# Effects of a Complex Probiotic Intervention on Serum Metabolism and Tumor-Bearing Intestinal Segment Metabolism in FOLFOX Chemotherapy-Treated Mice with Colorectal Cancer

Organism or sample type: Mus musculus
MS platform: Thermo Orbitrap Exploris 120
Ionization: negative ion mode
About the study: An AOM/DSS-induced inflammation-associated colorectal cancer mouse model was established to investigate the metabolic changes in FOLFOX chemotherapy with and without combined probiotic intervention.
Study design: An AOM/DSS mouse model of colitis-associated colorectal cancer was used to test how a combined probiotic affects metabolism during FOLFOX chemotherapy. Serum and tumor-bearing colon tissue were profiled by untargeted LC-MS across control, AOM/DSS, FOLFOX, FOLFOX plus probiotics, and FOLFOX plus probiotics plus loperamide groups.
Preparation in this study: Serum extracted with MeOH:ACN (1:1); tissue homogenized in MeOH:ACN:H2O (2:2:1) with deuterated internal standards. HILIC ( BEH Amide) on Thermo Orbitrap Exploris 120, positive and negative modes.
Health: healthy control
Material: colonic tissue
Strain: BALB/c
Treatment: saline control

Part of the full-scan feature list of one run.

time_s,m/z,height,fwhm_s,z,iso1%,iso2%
12,666.057,1.7e6,3,1,51,-
12,183.004,9.3e5,5,-,-,-
13,337.204,1.7e6,3,-,-,-
13,563.279,1.6e6,2,-,-,-
13,206.951,1.5e6,3,-,-,-
13,363.016,1.1e6,2,-,-,-
13,204.980,1.0e6,4,-,-,-
13,349.001,8.5e5,4,-,-,-
13,333.006,8.2e5,4,-,-,-
13,230.012,7.9e5,5,-,-,-
14,115.021,1.7e6,3,-,-,-
14,397.224,1.1e6,3,-,-,-
14,307.157,1.1e6,4,-,-,-
14,393.063,9.0e5,4,-,-,-
14,410.160,7.6e5,4,-,-,-
14,252.072,6.6e5,3,-,-,-
14,229.017,5.1e5,3,-,-,-
14,509.328,4.9e5,3,-,-,-
14,191.055,2.7e5,2,-,-,-
15,250.144,9.3e5,4,-,-,-
15,245.048,8.0e5,3,-,-,-
15,574.449,1.9e6,2,-,-,-
15,521.292,1.8e6,3,-,-,-
15,616.459,1.8e6,3,-,-,-
15,162.939,1.3e6,2,-,-,-
15,224.026,9.1e5,3,-,-,-
15,261.006,7.7e5,3,-,-,-
15,483.313,7.3e5,3,-,-,-
15,298.001,4.4e5,3,-,-,-
15,353.032,4.4e5,4,-,-,-
16,247.027,1.1e6,3,-,-,-
17,276.028,1.7e6,9,-,-,-
17,413.199,1.6e6,3,-,-,-
17,427.141,1.4e6,2,-,-,-
17,129.019,4.1e5,3,-,-,-
17,75.008,1.4e6,5,-,-,-
19,582.458,1.7e6,2,-,-,-
19,339.326,1.3e6,5,-,-,-
19,778.571,1.3e6,3,-,-,-
19,511.301,1.3e6,3,-,-,-
19,786.506,8.3e5,6,-,-,-
20,399.273,1.5e6,3,-,-,-
20,176.035,8.2e5,6,-,-,-
21,146.965,1.8e6,3,-,-,-
21,412.209,1.5e6,3,-,-,-
21,154.036,1.2e6,4,-,-,-
21,404.182,1.1e6,3,-,-,-
21,255.254,9.6e5,5,-,-,-
21,401.232,9.5e5,6,-,-,-
21,203.045,7.9e5,7,-,-,-
21,428.183,7.3e5,3,-,-,-
21,256.028,1.4e6,3,-,-,-
21,251.029,1.2e6,5,-,-,-
21,249.006,9.8e5,9,-,-,-
21,423.219,8.9e5,3,-,-,-
21,623.441,7.0e5,3,-,-,-
21,100.933,6.3e5,3,-,-,-
21,176.071,5.5e5,5,-,-,-
21,137.010,4.4e5,11,-,-,-
22,375.218,1.6e6,11,-,-,-
22,277.121,1.5e6,6,-,-,-
22,499.198,1.2e6,3,-,-,-
22,868.518,1.0e6,3,-,-,-
22,297.152,5.9e5,6,-,-,-
22,279.028,5.3e5,5,-,-,-
22,291.039,4.7e5,4,-,-,-
23,189.066,1.6e6,6,-,-,-
23,133.991,1.4e6,5,-,-,-
23,474.260,1.4e6,3,-,-,-
23,464.278,1.4e6,3,-,-,-
23,239.996,1.3e6,3,-,-,-
23,171.056,9.2e5,5,-,-,-
23,121.971,8.6e5,5,-,-,-
23,375.289,7.7e5,4,-,-,-
23,442.294,7.5e5,4,-,-,-
23,218.045,7.5e5,3,-,-,-
23,845.527,6.9e5,3,-,-,-
23,156.004,6.6e5,5,-,-,-
23,548.320,5.7e5,3,-,-,-
23,253.199,4.8e5,5,-,-,-
23,206.045,1.7e6,3,-,-,-
23,225.185,1.3e6,4,-,-,-
23,135.970,1.2e6,6,-,-,-
23,647.467,1.2e6,3,-,-,-
23,397.258,1.2e6,3,-,-,-
23,486.270,1.0e6,3,-,-,-
23,442.243,1.0e6,6,-,-,-
23,86.024,9.6e5,4,-,-,-
23,162.055,6.2e5,3,-,-,-
24,404.204,1.8e6,2,-,-,-
24,373.258,1.7e6,3,-,-,-
24,316.133,1.4e6,4,2,43,-
24,623.466,1.3e6,3,-,-,-
24,100.004,1.0e6,8,-,-,-
24,195.007,7.4e5,3,-,-,-
24,198.040,3.9e5,3,-,-,-
25,277.180,1.5e6,3,-,-,-
25,254.053,1.4e6,5,-,-,-
25,324.131,5.2e5,4,-,-,-
25,415.178,3.9e5,5,-,-,-
25,501.247,1.8e6,3,-,-,-
25,453.247,1.7e6,3,-,-,-
25,487.289,1.7e6,5,-,-,-
25,429.248,1.6e6,3,-,-,-
25,533.273,1.5e6,5,-,-,-
25,485.274,1.3e6,3,-,-,-
25,461.273,1.1e6,2,-,-,-
25,148.040,9.0e5,11,-,-,-
25,457.279,8.3e5,3,-,-,-
25,261.042,7.7e5,3,-,-,-
25,468.222,7.2e5,3,-,-,-
26,361.236,1.8e6,5,-,-,-
26,241.072,1.8e6,2,-,-,-
26,115.003,1.8e6,7,-,-,-
26,208.985,1.5e6,5,-,-,-
26,262.050,1.4e6,4,-,-,-
26,269.211,1.3e6,5,-,-,-
26,422.217,9.3e5,4,-,-,-
26,85.029,8.8e5,4,-,-,-
26,261.185,7.0e5,3,-,-,-
26,451.281,5.8e5,3,-,-,-
26,75.008,4.3e5,10,-,-,-
26,210.982,4.3e5,3,-,-,-
26,162.939,3.8e5,7,-,-,-
26,207.952,3.8e5,3,-,-,-
26,142.025,3.5e5,19,-,-,-
26,337.236,1.7e6,7,1,31,-
26,239.164,1.6e6,3,-,-,-
26,311.221,1.6e6,4,-,-,-
26,423.249,1.5e6,3,-,-,-
26,221.081,1.1e6,3,-,-,-
26,269.943,1.0e6,3,-,-,-
26,243.195,9.1e5,5,-,-,-
26,178.843,6.7e5,3,-,-,-
26,254.932,4.9e5,3,-,-,-
26,88.040,4.2e5,20,-,-,-
26,211.133,4.1e5,8,-,-,-
26,376.220,3.1e5,5,-,-,-
27,641.328,1.9e6,3,-,-,-
27,437.303,1.6e6,3,-,-,-
27,401.104,1.4e6,4,-,-,-
27,267.195,1.4e6,4,-,-,-
27,153.019,1.2e6,3,-,-,-
27,313.098,1.1e6,3,-,-,-
27,269.961,6.6e5,3,-,-,-
27,155.107,6.5e5,3,-,-,-
27,272.942,6.0e5,3,-,-,-
27,271.959,5.9e5,3,-,-,-
27,270.945,5.5e5,3,-,-,-
27,353.209,5.4e5,6,-,-,-
27,252.934,4.6e5,3,-,-,-
27,380.251,4.0e5,11,-,-,-
27,398.217,3.6e5,7,-,-,-
27,700.525,3.3e5,3,-,-,-
27,367.356,3.1e5,4,-,-,-
28,213.149,1.8e6,4,-,-,-
28,156.990,1.4e6,9,-,-,-
28,615.312,1.1e6,3,-,-,-
28,297.133,9.1e5,3,-,-,-
28,596.523,5.6e5,8,1,51,-
28,123.975,5.2e5,33,-,-,-
28,173.117,5.0e5,4,-,-,-
28,360.253,4.9e5,3,-,-,-
28,240.055,4.7e5,4,-,-,-
28,821.564,4.6e5,5,-,-,-
28,101.060,4.2e5,3,-,-,-
28,134.894,3.5e5,6,-,-,-
28,172.957,2.9e5,5,-,-,-
28,142.981,2.3e5,15,-,-,-
28,253.143,2.2e5,5,-,-,-
28,129.092,1.2e6,3,-,-,-
28,215.164,9.1e5,6,-,-,-
28,431.142,6.4e5,4,-,-,-
28,199.133,5.7e5,6,-,-,-
28,313.237,5.6e5,8,-,-,-
28,395.255,5.1e5,3,-,-,-
28,122.970,5.1e5,7,-,-,-
28,433.140,4.5e5,3,-,-,-
29,208.064,5.6e5,4,-,-,-
29,381.239,5.3e5,5,-,-,-
29,268.929,4.9e5,3,-,-,-
29,395.045,4.5e5,5,-,-,-
29,455.315,2.8e5,3,-,-,-
29,159.965,2.2e5,4,-,-,-
29,922.566,2.0e5,4,-,-,-
29,155.977,1.7e5,4,-,-,-
30,666.287,1.8e6,5,1,34,-
30,628.962,1.6e6,3,1,22,-
30,612.988,1.4e6,3,-,-,-
30,541.226,1.4e6,5,1,21,-
30,416.969,1.2e6,3,-,-,-
30,199.021,1.2e6,5,-,-,-
30,344.985,1.2e6,4,-,-,-
30,673.281,1.1e6,3,1,33,-
30,606.980,1.1e6,2,-,-,-
30,257.027,1.1e6,3,-,-,-
30,135.029,9.7e5,6,-,-,-
30,597.265,8.5e5,3,-,-,-
30,201.996,7.9e5,4,-,-,-
30,273.001,5.8e5,3,-,-,-
